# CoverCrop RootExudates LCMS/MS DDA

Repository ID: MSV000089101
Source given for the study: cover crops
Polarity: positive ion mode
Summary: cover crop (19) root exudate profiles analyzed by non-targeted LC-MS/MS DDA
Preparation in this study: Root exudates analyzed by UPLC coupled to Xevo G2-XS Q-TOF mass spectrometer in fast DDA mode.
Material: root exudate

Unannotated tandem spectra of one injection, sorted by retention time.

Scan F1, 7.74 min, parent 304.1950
# m/z интенсивность
286.252 100.0
222.100 12.0
304.197 11.8
201.182 11.1
198.113 10.4
133.099 9.5
151.006 7.9
264.137 7.4
287.171 7.2
231.130 7.1
256.159 7.1
203.179 6.7
246.131 6.5
287.142 6.5
287.263 6.5
181.029 6.3
259.212 5.8
150.135 5.6
231.882 5.6
183.093 5.1
272.239 4.8
194.094 4.2
223.122 4.2
235.074 4.2
107.082 4.1
145.102 4.1
159.104 4.1
205.069 4.1

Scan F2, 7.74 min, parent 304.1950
# m/z интенсивность
286.255 100.0
205.081 14.9
145.095 14.1
181.102 11.9
287.251 10.9
263.114 10.1
268.207 9.8
262.123 9.6
91.065 8.3
203.961 8.3
286.192 8.3
95.082 8.1
244.183 8.1
263.178 7.6
205.136 7.3
146.097 7.1
201.083 7.1
209.098 7.1
266.222 7.1
205.090 6.8
206.117 6.8
139.126 6.6
143.092 6.6
100.121 6.3
121.063 6.3
262.242 6.3
93.064 6.1
111.116 6.1

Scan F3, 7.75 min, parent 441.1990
# m/z интенсивность
355.227 100.0
309.224 50.1
327.229 39.4
139.002 24.8
283.250 15.5
95.084 15.0
224.170 14.5
317.195 14.0
235.131 12.7
400.151 12.7
95.090 12.6
119.085 12.2
273.156 11.4
401.203 11.1
319.207 10.1
373.241 10.1
281.224 9.8
211.074 9.6
393.330 9.3
229.179 9.1
325.228 8.5
423.231 8.5
245.157 8.3
94.072 8.0
272.177 7.8
175.149 7.5
173.100 7.2
299.162 7.0

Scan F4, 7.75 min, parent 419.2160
# m/z интенсивность
355.226 100.0
355.241 34.0
281.226 32.0
309.222 29.4
327.239 28.4
373.241 20.0
175.153 19.2
419.215 19.1
328.236 18.9
327.226 16.9
279.127 16.1
337.211 13.2
121.098 12.8
173.137 11.3
217.132 10.9
279.120 9.4
199.122 9.3
401.233 9.1
251.133 9.1
310.227 8.8
285.146 8.3
273.144 7.5
383.223 7.5
176.154 7.0
356.226 6.8
215.096 6.3
237.120 6.3
177.091 6.0

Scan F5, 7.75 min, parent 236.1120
# m/z интенсивность
221.123 100.0
222.125 14.3
108.965 4.6
207.101 3.2
152.103 3.0
109.065 3.0
234.179 3.0
149.933 2.8
150.969 2.7
220.113 2.7
220.121 2.6
124.080 2.5
107.088 2.4
129.075 2.3
196.108 2.3
219.166 2.2
190.071 2.2
152.071 2.1
193.102 2.1
195.124 2.1
207.085 2.1

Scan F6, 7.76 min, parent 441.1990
# m/z интенсивность
327.235 100.0
281.232 71.8
355.234 70.1
355.223 60.7
239.148 58.1
401.214 57.2
353.217 54.7
401.172 48.7
201.175 36.7
400.256 33.3
111.041 32.5
109.026 31.6
243.025 29.9
139.914 28.2
166.127 28.2
329.145 28.2
337.226 28.2
227.138 26.5
244.212 24.8
159.047 23.9
191.186 23.1
317.074 22.2
413.213 22.2
229.122 21.4
149.135 20.5
154.070 20.5
211.148 20.5
253.114 20.5

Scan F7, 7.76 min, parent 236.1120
# m/z интенсивность
221.119 100.0
221.131 38.4
222.131 14.4
220.113 12.6
208.110 9.9
128.986 9.3
194.119 8.6
195.103 7.3
205.099 6.0
113.944 5.7
167.098 5.4
121.101 5.3
109.111 5.0
207.115 5.0
153.098 4.8
206.091 4.8
194.103 4.4
119.087 4.0
180.096 3.8
193.088 3.8
195.090 3.7
69.074 3.5
97.102 3.4
163.119 3.4
164.144 3.3
152.112 3.2
83.049 3.1
107.088 3.0

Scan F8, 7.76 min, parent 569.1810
# m/z интенсивность
412.300 100.0
179.108 91.3
433.053 87.0
495.502 80.4
299.132 76.1
333.203 76.1
243.133 71.7
469.278 71.7
534.332 71.7
528.293 69.5
300.103 65.2
345.132 63.0
239.113 60.9
399.941 60.9
424.138 60.9
327.122 58.7
511.165 58.7
252.208 56.5
326.145 54.3
433.242 54.3
455.248 54.3
534.282 54.3
189.131 52.2
511.145 52.2
549.750 50.0
133.084 47.8
224.164 47.8
399.245 47.8

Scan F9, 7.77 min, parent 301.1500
# m/z интенсивность
284.296 100.0
131.089 92.2
109.100 46.8
133.068 40.1
106.087 39.6
88.081 36.1
109.108 35.4
255.175 33.6
143.089 31.1
102.092 24.1
147.084 14.8
88.074 13.1
121.112 11.7
256.196 11.0
173.105 9.8
117.069 9.1
185.099 7.3
110.104 6.8
211.153 6.4
95.081 6.4
147.075 6.2
102.058 6.2
284.232 6.1
217.117 6.0
171.113 5.2
238.166 5.2
240.272 5.0
95.087 4.6

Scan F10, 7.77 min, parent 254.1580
# m/z интенсивность
133.071 100.0
121.104 75.0
236.141 72.3
254.157 72.3
173.083 58.1
93.072 46.6
95.086 44.7
210.131 42.0
225.152 41.1
210.144 40.2
225.105 39.3
142.086 38.4
109.104 37.5
191.105 35.7
105.037 34.8
238.068 34.8
198.096 32.1
240.078 32.1
104.064 31.3
107.090 29.5
183.115 28.6
211.144 27.7
186.094 26.8
170.099 26.3
77.009 25.0
169.087 25.0
234.123 23.2
108.079 22.3

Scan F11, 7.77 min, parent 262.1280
# m/z интенсивность
91.058 100.0
247.132 88.3
109.098 47.5
247.143 46.3
246.133 46.3
143.094 43.6
246.146 41.3
133.067 39.7
245.137 33.5
171.088 30.4
81.067 29.6
124.123 29.6
181.055 28.8
248.139 28.8
93.075 28.0
232.125 28.0
220.112 27.2
232.111 27.2
214.234 26.5
227.143 24.1
217.107 23.4
117.078 21.8
154.041 21.8
85.064 21.0
177.153 20.2
205.096 20.2
222.050 20.2
219.108 19.7

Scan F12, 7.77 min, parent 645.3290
# m/z интенсивность
264.142 100.0
628.345 83.0
495.697 71.7
641.145 69.8
587.805 66.0
514.328 64.1
612.405 62.3
256.102 56.6
336.181 52.8
477.661 52.8
591.865 50.9
255.220 49.0
616.809 49.0
294.153 47.2
404.272 47.2
114.097 45.3
430.015 45.3
616.307 45.3
628.469 45.3
405.169 43.4
435.226 43.4
600.293 43.4
600.835 43.4
627.283 43.4
273.032 41.5
321.143 41.5
519.232 41.5
636.337 41.5

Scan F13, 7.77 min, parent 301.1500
# m/z интенсивность
284.297 100.0
131.086 63.0
106.085 37.2
109.105 29.6
88.074 19.9
143.085 17.3
255.181 16.6
117.070 16.3
88.081 15.8
70.067 13.6
109.099 11.1
147.085 10.6
102.095 9.7
133.063 7.8
106.093 7.5
155.089 7.0
185.099 6.9
258.276 6.5
95.084 6.1
258.288 5.8
255.172 5.8
171.126 5.8
284.245 5.8
110.110 5.6
129.071 5.0
133.072 5.0
128.069 4.8
181.113 4.7

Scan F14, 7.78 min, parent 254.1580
# m/z интенсивность
143.092 100.0
238.068 95.6
196.118 88.6
171.107 71.2
236.155 68.1
198.123 65.7
236.147 65.1
254.156 62.8
154.072 58.5
239.139 50.0
95.080 49.1
133.071 45.8
197.145 45.8
172.102 42.4
224.141 41.8
210.127 39.7
135.116 39.0
131.055 38.1
157.076 38.1
196.111 37.2
197.120 33.9
210.102 31.4
227.095 31.4
224.148 29.5
173.129 27.1
182.099 24.6
226.083 24.6
185.083 23.7

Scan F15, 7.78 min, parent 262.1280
# m/z интенсивность
247.138 100.0
246.118 25.1
232.122 22.5
246.138 20.9
220.120 19.6
95.089 19.3
248.137 19.2
105.068 17.6
154.044 16.7
133.099 16.0
181.069 15.5
185.087 12.7
121.093 12.4
81.065 12.1
217.073 12.1
169.080 10.8
219.113 10.8
231.123 10.8
122.038 10.4
221.095 10.1
85.071 9.5
180.063 9.1
106.079 8.8
159.115 8.8
146.035 8.5
167.052 8.2
181.021 8.2
193.093 8.2

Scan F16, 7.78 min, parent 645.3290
# m/z интенсивность
616.831 100.0
618.707 86.4
367.680 85.2
119.050 61.7
422.107 61.7
241.120 53.1
349.656 46.9
360.245 45.7
587.072 43.2
326.067 39.5
546.081 39.5
595.949 37.0
556.110 33.3
299.207 30.9
424.232 30.9
341.185 29.6
493.175 29.6
524.270 29.6
605.214 29.6
617.328 29.6
636.368 29.6
118.994 28.4
294.137 28.4
403.675 28.4
326.237 27.2
616.321 27.2
475.221 25.9
495.711 25.9

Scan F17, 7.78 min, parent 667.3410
# m/z интенсивность
453.126 100.0
659.371 59.2
650.257 57.4
474.252 51.8
265.123 46.2
343.699 39.8
312.084 36.1
480.142 32.4
609.779 31.5
657.384 29.6
228.082 28.7
277.105 26.8
627.309 26.8
652.739 25.9
414.256 25.0
473.751 25.0
607.343 25.0
617.759 24.1
651.383 24.1
265.101 23.1
282.193 23.1
501.168 23.1
167.141 22.2
390.126 22.2
438.232 22.2
445.349 22.2
453.106 22.2
460.232 22.2

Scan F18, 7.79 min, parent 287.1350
# m/z интенсивность
159.080 100.0
159.089 84.0
105.076 41.5
185.094 40.2
91.061 35.5
171.080 35.1
255.081 29.9
143.087 25.0
119.087 18.6
258.088 16.5
171.089 14.9
185.106 14.7
160.092 13.3
132.094 12.9
120.053 12.1
269.204 11.3
113.062 10.9
186.111 10.9
251.161 10.9
134.103 10.5
128.060 10.1
184.072 10.1
198.127 10.1
199.155 10.1
204.886 10.1
287.131 10.1
142.078 9.7
172.089 9.7

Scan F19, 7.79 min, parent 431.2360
# m/z интенсивность
391.102 100.0
391.115 92.2
344.101 83.4
245.050 60.4
391.235 54.4
391.134 49.6
350.204 47.1
386.228 45.9
351.019 44.7
313.273 42.3
335.127 41.1
232.178 39.9
159.040 35.0
287.088 34.7
105.071 33.8
305.123 32.6
317.073 32.6
400.086 32.6
235.170 31.4
265.190 31.4
308.106 31.4
312.116 31.4
383.846 31.4
257.077 30.2
269.179 30.2
301.185 30.2
375.186 30.2
195.139 29.0

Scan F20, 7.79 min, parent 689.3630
# m/z интенсивность
689.373 100.0
680.353 6.7
393.135 6.1
133.087 5.2
158.122 4.8
672.360 4.6
661.334 4.3
383.193 4.2
349.080 4.0
595.329 3.9
605.336 3.9
579.258 3.8
333.104 3.7
680.308 3.7
317.102 3.4
527.103 3.4
603.325 3.4
271.160 3.3
584.320 3.3
364.194 3.1
457.128 3.1
484.228 3.1
606.245 3.1
653.405 3.1
663.374 3.1
633.649 3.0
671.348 3.0
678.683 3.0

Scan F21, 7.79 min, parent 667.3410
# m/z интенсивность
453.123 100.0
658.434 60.2
161.118 46.6
265.118 39.9
421.147 33.8
188.160 29.7
316.205 29.7
464.227 29.7
650.362 29.7
466.194 28.4
265.105 28.4
453.097 27.7
216.106 25.0
627.344 22.3
493.167 21.6
535.748 20.9
276.121 19.6
280.234 19.6
593.684 19.6
412.188 18.9
151.118 17.6
251.146 17.6
650.264 17.6
261.162 16.9
498.825 16.9
482.276 16.2
489.719 16.2
512.199 16.2

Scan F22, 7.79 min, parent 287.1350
# m/z интенсивность
159.081 100.0
134.098 29.2
171.084 25.6
185.096 25.2
131.088 24.4
144.094 24.4
250.166 23.6
273.242 20.0
131.078 18.5
270.087 18.4
246.134 18.0
160.078 16.4
270.226 16.4
241.208 15.6
109.102 15.2
79.060 14.8
202.161 14.4
202.172 14.0
223.159 14.0
258.130 13.2
95.091 12.4
270.161 12.0
155.047 11.6
270.215 11.6
161.063 11.2
203.125 11.2
226.160 10.8
133.107 10.0

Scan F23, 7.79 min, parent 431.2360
# m/z интенсивность
431.240 100.0
379.118 46.9
305.153 33.7
331.125 30.9
391.089 28.0
300.031 26.3
313.080 24.6
415.192 24.6
199.113 22.9
343.262 22.9
217.105 22.3
245.118 22.3
159.048 21.7
303.133 20.6
189.056 20.0
244.135 19.4
299.072 19.4
388.146 19.4
271.057 18.3
350.048 16.6
97.106 16.0
231.020 16.0
237.954 16.0
391.211 16.0
239.102 15.4
257.194 14.9
273.119 14.9
99.044 14.3

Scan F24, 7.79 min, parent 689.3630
# m/z интенсивность
689.362 100.0
265.118 16.7
230.155 14.6
269.145 11.7
479.213 11.2
587.767 10.4
155.113 9.9
350.684 8.8
408.107 8.3
680.855 8.3
606.352 7.0
646.006 6.8
438.187 6.3
573.485 5.9
101.058 5.8
390.127 5.6
427.356 5.6
175.156 5.4
619.301 5.4
269.086 5.2
667.272 5.2
75.043 4.9
197.158 4.9
232.125 4.9
418.147 4.9
607.891 4.9
680.336 4.9
213.109 4.7

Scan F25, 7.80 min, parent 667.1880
# m/z интенсивность
453.116 100.0
265.105 35.2
207.068 31.4
322.089 21.6
493.162 18.6
651.365 18.6
331.152 18.2
335.200 15.3
633.856 15.3
624.178 14.4
247.140 12.3
265.119 12.3
652.002 11.4
455.048 10.6
649.415 10.6
215.100 10.2
336.215 10.2
558.941 10.2
609.196 10.2
450.873 9.7
569.319 9.7
595.251 9.7
621.318 9.7
147.119 9.3
305.088 9.3
396.165 9.3
581.292 9.3
649.443 9.3

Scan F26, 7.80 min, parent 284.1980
# m/z интенсивность
253.066 100.0
268.096 90.7
266.197 83.2
171.078 38.6
203.128 32.0
268.084 22.4
266.182 22.0
171.086 20.1
210.075 17.8
197.129 17.5
225.118 17.5
254.161 13.8
267.078 13.8
226.160 13.5
183.124 13.2
198.124 12.9
243.083 11.9
130.066 10.2
201.081 10.2
251.164 9.9
186.092 9.6
134.042 9.2
208.130 9.2
223.131 9.2
242.150 9.2
225.147 8.9
267.092 8.9
147.995 8.6

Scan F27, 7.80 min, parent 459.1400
# m/z интенсивность
419.110 100.0
218.145 83.6
329.145 72.7
199.089 69.1
293.229 69.1
420.239 69.1
291.082 67.3
290.124 60.0
247.100 54.5
442.280 54.5
417.152 50.9
441.259 50.9
99.055 49.1
210.074 49.1
280.262 47.3
126.102 45.4
230.040 45.4
323.154 45.4
377.132 45.4
419.135 45.4
236.112 43.6
239.993 43.6
302.101 43.6
328.242 43.6
335.103 43.6
377.169 43.6
383.121 43.6
128.044 41.8

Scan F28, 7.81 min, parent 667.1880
# m/z интенсивность
207.068 100.0
265.108 96.9
632.360 89.5
453.127 72.3
453.108 71.4
611.834 60.9
215.096 60.4
634.317 48.6
623.208 47.6
651.375 45.7
657.829 44.7
610.184 41.9
648.771 41.9
370.204 41.0
461.124 37.1
424.241 35.2
455.396 35.2
271.047 33.3
510.870 33.3
553.298 32.4
166.091 31.4
536.468 31.4
538.812 31.4
610.708 31.4
353.083 30.5
621.840 28.6
267.084 27.6
337.110 27.6

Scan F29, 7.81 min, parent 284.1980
# m/z интенсивность
266.187 100.0
268.091 93.8
253.074 73.1
253.062 56.7
251.169 42.4
266.197 39.6
171.080 29.6
242.204 29.6
268.209 27.8
137.070 27.0
198.099 24.0
184.113 22.5
212.116 20.6
157.105 19.7
270.234 19.7
268.116 18.9
271.147 18.4
142.115 18.0
109.104 17.6
132.081 17.6
161.126 17.6
269.143 17.1
198.130 16.7
237.023 16.3
95.086 15.8
177.168 15.0
125.103 14.6
236.144 14.6

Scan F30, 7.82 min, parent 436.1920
# m/z интенсивность
295.151 100.0
406.740 100.0
137.065 94.8
292.182 94.8
395.267 92.1
205.143 86.9
241.167 86.9
219.095 81.6
242.077 81.6
418.218 73.7
100.117 71.1
107.048 71.1
400.227 71.1
401.282 68.4
149.136 65.8
252.137 65.8
325.235 65.8
89.054 63.2
137.085 63.2
179.149 63.2
271.170 63.2
384.663 63.2
273.181 60.5
298.220 57.9
397.192 57.9
140.111 55.3
365.205 55.3
375.121 55.3

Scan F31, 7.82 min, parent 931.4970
# m/z интенсивность
931.489 100.0
902.435 8.1
776.067 6.9
493.290 5.2
796.287 4.1
929.401 3.8
412.212 3.6
810.302 2.8
914.970 2.5
568.296 2.3
520.414 2.2
526.199 2.1
890.339 2.1
902.701 2.1
912.934 2.1
323.026 2.0
809.255 2.0
909.152 2.0
266.159 1.9
554.328 1.9
585.251 1.9
587.342 1.9
897.131 1.9
193.081 1.8
211.132 1.8
382.119 1.8
622.026 1.8
733.297 1.8

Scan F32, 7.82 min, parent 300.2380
# m/z интенсивность
147.124 100.0
282.227 93.0
147.038 88.6
149.031 81.4
271.238 71.4
282.215 70.0
159.108 68.6
283.193 65.7
147.112 61.4
282.192 58.6
215.159 54.3
157.098 52.9
213.177 52.9
170.159 51.4
149.074 48.6
223.911 47.2
257.222 47.2
244.205 45.7
268.049 45.7
243.105 42.9
262.184 42.9
184.112 41.4
186.131 41.4
190.149 41.4
229.159 38.6
93.073 37.2
173.131 37.2
264.171 37.2

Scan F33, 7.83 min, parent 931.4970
# m/z интенсивность
931.503 100.0
527.161 9.5
545.352 8.1
398.963 7.0
849.958 5.6
692.332 4.8
860.388 4.3
867.410 4.1
896.510 4.0
569.207 3.7
915.504 3.6
401.235 3.3
851.230 3.3
687.043 3.1
763.259 3.0
876.810 2.8
419.139 2.7
549.280 2.6
725.231 2.6
843.412 2.6
597.816 2.5
806.973 2.5
815.971 2.5
680.277 2.3
923.897 2.3
456.354 2.2
594.048 2.2
659.294 2.2

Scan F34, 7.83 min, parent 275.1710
# m/z интенсивность
105.035 100.0
129.073 31.3
157.106 27.5
275.170 27.5
248.144 27.1
145.104 26.8
120.036 24.9
153.079 24.1
128.058 23.3
183.079 20.8
173.102 19.9
153.070 19.0
131.086 18.8
115.059 18.7
229.174 18.7
155.083 18.6
119.094 17.2
161.137 16.8
215.182 16.8
109.040 16.4
131.092 16.1
121.066 15.7
217.151 15.3
229.191 15.3
91.054 13.8
234.132 13.8
168.095 13.4
240.182 13.4

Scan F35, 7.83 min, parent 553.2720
# m/z интенсивность
305.117 100.0
238.194 60.5
270.092 60.5
265.125 53.8
514.253 47.1
413.244 43.7
255.131 37.8
531.815 37.8
266.166 37.0
536.311 35.3
453.115 33.6
455.187 31.1
513.297 29.5
500.304 27.7
492.245 26.9
246.151 25.2
311.148 25.2
430.246 25.2
79.052 24.4
407.162 23.5
502.281 23.5
164.060 22.7
211.059 22.7
263.158 22.7
498.186 22.7
179.106 21.9
281.169 21.9
289.085 21.9

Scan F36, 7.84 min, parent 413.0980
# m/z интенсивность
290.120 100.0
289.112 40.8
297.041 30.4
149.023 25.8
291.110 25.7
291.122 14.1
207.068 10.6
198.082 7.6
225.074 6.4
285.013 6.1
355.082 5.4
152.104 4.9
189.049 4.9
332.221 4.9
373.145 4.9
298.043 4.9
93.074 4.7
356.095 4.7
297.022 4.5
218.101 4.1
228.040 4.0
308.139 3.6
189.064 3.4
295.944 3.4
332.125 3.4
355.094 3.4
378.229 3.4
139.108 3.2

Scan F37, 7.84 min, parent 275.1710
# m/z интенсивность
105.031 100.0
105.037 97.3
183.083 69.6
261.158 61.9
129.067 60.4
105.072 53.2
163.151 50.4
155.087 46.6
257.195 45.9
161.132 41.3
256.111 41.3
129.075 38.2
136.119 35.9
147.089 35.9
121.105 34.4
258.139 34.4
123.083 32.9
196.123 31.3
131.047 29.8
175.112 29.8
133.102 28.3
163.108 28.3
137.098 27.5
167.052 27.5
127.058 25.5
103.055 25.2
233.133 25.2
93.074 24.5

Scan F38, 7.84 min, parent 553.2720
# m/z интенсивность
305.108 100.0
360.145 69.2
453.112 66.0
325.093 57.5
430.956 48.9
520.272 48.9
329.105 46.8
454.118 45.9
454.138 44.7
253.107 42.5
397.266 42.5
411.217 42.5
159.078 41.5
372.399 41.5
493.149 41.5
425.188 38.3
494.157 38.3
519.307 36.2
123.081 34.0
339.126 33.0
81.074 31.9
401.154 30.9
334.204 29.8
146.050 28.7
199.130 28.7
491.174 28.7
521.317 28.7
512.200 27.7

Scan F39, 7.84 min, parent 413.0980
# m/z интенсивность
290.117 100.0
289.115 58.2
291.107 26.2
297.051 19.4
149.025 18.9
297.037 14.1
295.218 10.6
189.051 9.0
291.118 8.0
207.072 7.5
189.064 7.0
247.099 6.7
373.177 6.7
145.090 5.9
153.093 5.5
251.213 5.4
149.035 5.2
137.108 5.1
271.124 5.1
310.270 5.0
329.257 4.4
207.061 4.2
111.120 4.2
300.272 4.0
326.116 4.0
347.154 4.0
370.222 3.9
404.133 3.9

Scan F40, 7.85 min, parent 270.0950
# m/z интенсивность
199.142 100.0
226.157 96.3
210.129 83.3
227.171 82.8
227.162 57.4
131.088 55.3
143.087 46.1
200.138 46.1
212.153 46.1
129.070 45.1
188.928 45.1
174.089 43.0
213.148 43.0
224.154 41.0
124.118 38.9
237.152 37.9
252.177 37.9
147.112 36.9
119.088 33.8
211.056 33.8
253.193 33.8
172.116 32.8
176.142 32.8
141.075 31.8
228.101 31.8
158.104 29.7
185.093 29.7
108.987 28.7

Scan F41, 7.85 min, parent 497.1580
# m/z интенсивность
381.098 100.0
233.083 58.7
115.083 25.9
200.163 24.7
409.300 18.5
287.070 18.1
382.104 17.3
184.178 15.4
285.274 14.3
363.127 13.9
191.145 13.5
209.089 13.5
341.066 12.7
456.282 12.7
101.064 12.0
362.763 12.0
408.206 11.6
125.099 11.2
133.093 11.2
407.258 11.2
457.264 11.2
479.267 11.2
91.053 10.8
137.064 10.8
416.023 10.8
439.195 10.8
487.754 10.8
233.117 10.4

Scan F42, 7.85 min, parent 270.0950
# m/z интенсивность
252.172 100.0
227.165 67.0
199.133 47.9
240.173 46.1
214.155 44.1
91.057 43.1
105.069 40.2
212.141 40.2
200.143 39.2
150.053 36.3
229.159 36.3
237.159 35.3
132.026 34.3
169.111 32.4
199.091 32.4
215.076 31.4
185.121 30.4
225.161 30.4
222.123 28.4
212.152 26.5
224.152 25.5
222.874 24.5
109.100 23.5
124.116 23.5
137.098 23.5
156.988 23.5
182.100 23.5
215.045 23.5

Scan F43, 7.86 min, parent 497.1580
# m/z интенсивность
233.082 100.0
381.102 37.1
209.158 8.9
317.160 8.5
409.216 8.5
259.193 7.7
411.185 6.8
434.172 6.8
312.207 6.4
445.212 6.4
267.129 6.2
469.325 5.8
158.091 5.5
163.035 5.5
112.114 5.3
293.183 5.3
370.024 5.3
193.087 5.1
304.150 5.1
469.300 5.1
101.057 4.7
266.181 4.7
384.689 4.7
455.257 4.5
108.042 4.1
87.045 4.0
142.949 4.0
191.106 4.0

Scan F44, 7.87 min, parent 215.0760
# m/z интенсивность
155.088 100.0
153.071 70.2
115.056 21.3
154.075 17.6
128.061 10.0
175.061 8.0
156.084 7.1
198.026 6.4
127.052 6.3
129.072 5.6
156.095 4.9
116.052 4.7
172.085 4.2
115.065 3.6
121.000 3.5
128.054 3.5
129.063 3.5
91.056 3.3
173.127 3.3
129.079 3.2
127.062 2.6
130.059 2.6
130.084 2.4
77.035 2.3
140.059 2.3
151.053 2.1
166.073 2.1

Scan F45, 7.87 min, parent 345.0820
# m/z интенсивность
203.110 100.0
327.297 32.5
204.121 19.4
310.255 18.2
157.106 11.9
327.282 10.5
227.139 9.6
326.292 8.9
227.155 8.8
326.280 8.1
133.107 7.9
328.180 7.7
83.088 7.4
287.163 7.2
81.068 7.0
305.250 7.0
312.267 6.9
159.112 6.5
236.209 6.5
107.053 6.0
328.212 5.8
169.107 5.7
300.262 5.3
305.228 5.3
244.088 5.2
157.099 5.1
143.051 5.0
155.054 5.0

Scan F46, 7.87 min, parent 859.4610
# m/z интенсивность
441.230 100.0
442.227 29.7
441.211 25.3
442.239 12.2
491.215 9.4
311.239 6.8
329.139 6.6
824.442 6.2
442.202 5.5
768.394 5.2
411.066 4.4
515.318 4.4
813.368 4.4
203.090 4.2
751.464 4.2
701.328 3.8
365.122 3.6
442.166 3.6
135.073 3.5
456.926 3.5
609.246 3.5
719.464 3.5
786.471 3.5
825.431 3.5
782.726 3.3
389.219 3.2
613.251 3.2
265.087 3.1

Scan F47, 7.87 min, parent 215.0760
# m/z интенсивность
155.086 100.0
153.070 47.4
154.078 31.3
129.071 27.3
153.078 18.2
154.088 13.8
173.139 12.9
115.051 12.3
117.071 8.2
115.058 7.6
128.067 6.9
175.053 6.6
130.068 6.1
175.107 5.8
159.125 5.7
156.094 5.7
77.040 5.5
144.101 5.4
168.061 5.1
124.002 4.3
132.911 4.3
131.085 4.0
158.073 4.0
141.064 3.6
185.060 3.6
201.142 3.4
92.913 3.3
128.076 3.3

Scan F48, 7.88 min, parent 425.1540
# m/z интенсивность
371.192 100.0
385.212 64.8
385.093 62.0
271.130 59.1
323.160 50.7
194.127 47.9
69.072 46.5
325.116 46.5
272.106 45.1
410.081 43.6
212.122 40.8
308.162 39.4
308.235 39.4
207.106 38.0
259.182 38.0
316.936 38.0
193.130 36.6
408.332 36.6
150.137 33.8
220.173 33.8
312.152 33.8
367.215 33.8
378.121 33.8
393.173 33.8
333.110 32.4
182.121 31.0
198.150 29.6
292.187 29.6

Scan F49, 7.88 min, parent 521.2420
# m/z интенсивность
521.246 100.0
480.252 22.2
492.740 22.2
512.266 21.6
167.071 16.8
142.951 16.2
112.116 15.6
310.127 12.2
512.771 12.2
295.137 10.8
231.087 10.5
128.075 9.7
309.204 9.7
277.132 9.4
296.141 9.4
503.338 9.4
175.079 9.1
380.109 8.5
361.661 8.2
326.072 8.0
255.167 7.7
179.126 7.4
446.181 7.1
154.082 6.8
251.128 6.8
402.204 6.8
406.222 6.8
445.105 6.8

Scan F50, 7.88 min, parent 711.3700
# m/z интенсивность
711.378 100.0
695.385 6.1
227.092 4.9
439.228 4.4
476.217 3.9
341.122 3.7
635.255 3.7
630.910 3.4
521.189 3.4
639.353 3.2
620.330 3.1
276.161 2.8
693.342 2.8
392.046 2.5
533.282 2.5
698.766 2.4
109.027 2.3
456.289 2.2
606.968 2.2
105.073 2.1
235.099 2.1
367.147 2.1
553.212 2.1
608.963 2.1
664.349 2.1
468.450 2.0
485.285 2.0
576.409 2.0

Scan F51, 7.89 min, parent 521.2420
# m/z интенсивность
513.261 100.0
492.255 97.8
492.234 63.7
99.054 53.8
440.186 48.4
492.748 47.3
239.137 46.2
512.252 46.2
461.163 45.0
512.751 45.0
493.248 44.3
439.140 44.0
425.235 41.8
317.182 40.7
229.105 36.3
334.035 36.3
228.117 34.1
485.332 33.0
270.086 31.9
411.673 31.9
151.078 30.8
289.118 30.8
505.223 30.8
205.070 27.5
375.216 27.5
274.314 26.4
481.040 26.4
109.063 24.2
